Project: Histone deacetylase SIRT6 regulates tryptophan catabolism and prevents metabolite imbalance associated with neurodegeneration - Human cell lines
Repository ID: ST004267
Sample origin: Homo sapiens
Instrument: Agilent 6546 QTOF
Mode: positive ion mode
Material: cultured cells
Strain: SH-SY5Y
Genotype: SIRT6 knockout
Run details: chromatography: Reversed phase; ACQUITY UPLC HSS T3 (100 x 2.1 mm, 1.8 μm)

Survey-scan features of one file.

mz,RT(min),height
226.024,3.49,4.7e4
167.079,3.49,3.5e4
675.085,3.49,2.0e4
166.419,3.49,1.9e4
725.992,3.53,3.7e4
138.031,3.56,9.9e4
231.170,3.56,5.1e4
287.136,3.56,3.0e4
101.072,3.56,2.7e4
190.045,3.56,2.1e4
101.086,3.56,1.9e4
281.050,3.58,4.1e4
476.228,3.58,3.6e4
163.084,3.58,3.4e4
123.069,3.58,2.4e4
180.016,3.58,1.9e4
174.112,3.60,1.1e5
416.111,3.60,7.9e4
268.008,3.60,7.5e4
392.181,3.60,7.0e4
251.077,3.60,2.6e4
416.156,3.60,2.5e4
438.093,3.60,2.1e4
273.059,3.60,1.9e4
233.149,3.62,8.5e4
231.074,3.62,6.5e4
249.084,3.62,4.0e4
285.051,3.62,3.9e4
227.102,3.62,2.8e4
325.967,3.62,2.2e4
421.174,3.62,2.1e4
248.980,3.62,1.8e4
192.065,3.64,3.8e4
260.160,3.64,2.6e4
253.056,3.64,2.0e4
449.223,3.64,1.9e4
161.018,3.66,9.3e4
595.929,3.66,4.5e4
185.077,3.66,4.5e4
134.045,3.66,4.4e4
206.138,3.66,4.1e4
228.120,3.66,3.9e4
325.175,3.66,3.4e4
308.121,3.66,2.3e4
160.097,3.68,9.3e4
82.945,3.68,6.7e4
138.906,3.68,5.2e4
203.052,3.68,3.9e4
140.903,3.68,3.5e4
96.922,3.68,3.4e4
578.923,3.68,2.1e4
198.052,3.68,2.1e4
243.074,3.68,1.8e4
234.079,3.70,7.3e4
333.105,3.70,5.4e4
98.919,3.70,1.7e4
401.189,3.72,9.3e4
283.074,3.72,4.5e4
399.173,3.72,2.9e4
194.048,3.72,2.1e4
451.142,3.72,1.9e4
187.094,3.72,1.9e4
429.160,3.74,3.0e4
552.215,3.74,2.4e4
771.076,3.76,9.9e4
189.123,3.76,7.9e4
780.024,3.76,7.8e4
461.511,3.76,3.7e4
408.233,3.76,2.6e4
366.187,3.76,1.8e4
242.334,3.76,1.7e4
221.156,3.79,1.3e5
376.193,3.79,1.2e5
202.107,3.79,7.7e4
990.186,3.79,6.9e4
493.147,3.79,6.7e4
521.147,3.79,6.5e4
987.357,3.79,6.2e4
142.060,3.79,6.0e4
150.049,3.79,5.7e4
696.284,3.79,5.5e4
425.165,3.79,4.8e4
158.035,3.79,4.8e4
804.224,3.79,4.7e4
239.091,3.79,4.5e4
727.112,3.79,4.5e4
59.049,3.79,4.5e4
220.326,3.79,4.4e4
463.187,3.79,3.6e4
740.256,3.79,3.5e4
231.102,3.79,3.2e4
680.307,3.79,3.0e4
762.239,3.79,3.0e4
90.055,3.79,2.9e4
965.375,3.79,2.9e4
999.134,3.79,2.8e4
220.341,3.79,2.5e4
184.096,3.79,2.5e4
247.077,3.79,2.3e4
220.361,3.79,2.3e4
390.516,3.79,2.2e4
453.135,3.79,2.2e4
117.091,3.79,2.1e4
461.532,3.79,1.8e4
515.130,3.79,1.8e4
315.063,3.79,1.8e4
802.005,3.81,3.6e4
210.196,3.81,3.4e4
388.168,3.81,2.7e4
563.132,3.83,6.2e4
280.055,3.83,5.9e4
238.107,3.83,1.9e4
621.090,3.83,1.8e4
322.040,3.85,1.1e5
219.134,3.85,7.1e4
209.128,3.85,4.0e4
793.058,3.85,3.8e4
379.998,3.85,3.5e4
384.114,3.85,3.1e4
335.181,3.85,2.7e4
381.996,3.85,2.4e4
815.039,3.85,1.9e4
338.014,3.85,1.7e4
197.128,3.87,2.5e4
184.169,3.89,8.6e4
439.218,3.89,2.3e4
174.149,3.91,1.1e5
132.077,3.93,9.5e4
220.107,3.93,2.3e4
483.120,3.95,7.7e4
146.117,3.95,7.0e4
243.134,3.95,6.8e4
283.126,3.95,5.7e4
191.040,3.95,1.8e4
505.102,3.95,1.7e4
82.945,3.97,7.5e4
169.058,3.97,5.3e4
246.144,3.97,3.3e4
140.903,3.99,4.2e4
121.974,3.99,1.7e4
449.223,4.01,9.3e4
573.948,4.01,7.5e4
138.906,4.01,6.2e4
269.110,4.01,3.9e4
471.205,4.01,2.0e4
595.929,4.04,4.2e4
106.050,4.04,2.5e4
628.900,4.04,2.4e4
196.865,4.04,1.9e4
282.142,4.04,1.7e4
260.160,4.06,9.8e4
171.062,4.06,5.2e4
291.069,4.06,4.0e4
96.922,4.06,3.8e4
407.159,4.06,3.0e4
269.087,4.06,2.3e4
243.074,4.08,2.2e4
102.055,4.10,2.8e4
237.123,4.10,2.0e4
488.685,4.12,5.3e4
440.166,4.12,2.3e4
296.135,4.12,1.9e4
281.149,4.12,1.9e4
198.862,4.12,1.9e4
499.675,4.14,2.7e4
307.082,4.16,2.0e4
183.610,4.16,1.8e4
117.091,4.18,4.8e4
279.133,4.18,4.5e4
135.101,4.18,3.9e4
152.128,4.18,3.9e4
268.152,4.20,2.7e4
115.039,4.20,2.5e4
170.081,4.20,2.2e4
274.092,4.20,2.2e4
292.102,4.22,1.1e5
538.210,4.22,9.8e4
578.302,4.22,7.9e4
115.086,4.22,6.9e4
740.354,4.22,6.0e4
454.154,4.22,5.5e4
549.201,4.22,5.4e4
137.070,4.22,3.0e4
560.192,4.22,2.6e4
535.205,4.22,1.7e4
246.127,4.24,6.2e4
233.149,4.27,4.3e4
586.178,4.27,1.9e4
564.197,4.29,1.1e5
203.139,4.29,1.1e5
575.188,4.29,3.1e4
563.692,4.29,1.8e4
417.245,4.31,8.4e4
223.107,4.31,7.4e4
196.096,4.31,4.5e4
194.117,4.31,3.6e4
59.049,4.33,1.1e5
135.101,4.33,8.8e4
173.057,4.33,6.3e4
117.091,4.33,6.3e4
